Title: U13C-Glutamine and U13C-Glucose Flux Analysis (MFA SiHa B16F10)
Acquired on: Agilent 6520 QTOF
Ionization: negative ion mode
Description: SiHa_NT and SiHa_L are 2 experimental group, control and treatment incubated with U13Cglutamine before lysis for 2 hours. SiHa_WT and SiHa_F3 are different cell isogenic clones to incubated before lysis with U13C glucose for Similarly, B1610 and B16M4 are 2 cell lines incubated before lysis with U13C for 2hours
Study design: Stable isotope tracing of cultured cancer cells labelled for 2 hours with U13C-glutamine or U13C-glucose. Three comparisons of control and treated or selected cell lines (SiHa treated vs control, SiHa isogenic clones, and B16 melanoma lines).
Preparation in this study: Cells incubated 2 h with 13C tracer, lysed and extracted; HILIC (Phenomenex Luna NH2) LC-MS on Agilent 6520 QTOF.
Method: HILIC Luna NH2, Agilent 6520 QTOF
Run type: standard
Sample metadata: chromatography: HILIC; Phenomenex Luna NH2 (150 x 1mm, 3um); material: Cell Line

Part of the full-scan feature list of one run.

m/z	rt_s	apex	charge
306.072	850	9.8e2	-
473.281	850	8.7e2	-
665.106	851	1.1e3	-
543.062	851	8.4e2	-
345.090	852	1.0e3	-
408.015	852	8.5e2	-
463.284	852	7.3e2	-
233.045	853	1.5e3	-
314.023	854	1.2e3	-
416.271	854	9.1e2	-
176.979	855	1.2e3	-
489.286	856	9.4e2	-
391.278	856	7.6e2	-
465.283	856	7.3e2	-
607.380	860	9.0e2	-
253.018	861	9.9e2	-
673.367	862	7.3e2	-
331.269	863	7.4e2	-
314.027	864	9.9e2	-
186.971	866	8.9e2	-
233.047	867	1.6e3	-
390.254	867	1.1e3	-
235.113	867	8.2e2	-
293.893	868	1.1e3	-
138.940	868	9.5e2	-
235.109	868	7.7e2	-
146.028	868	7.7e2	-
476.303	868	7.4e2	-
194.937	869	1.7e3	-
247.047	870	1.7e3	-
581.362	870	7.7e2	-
473.289	872	1.3e3	1
434.290	872	8.9e2	-
253.021	874	1.2e3	-
461.289	876	1.0e3	-
366.889	876	8.2e2	-
283.264	877	1.4e3	-
176.978	877	1.0e3	-
211.078	877	8.1e2	-
325.023	878	1.5e3	-
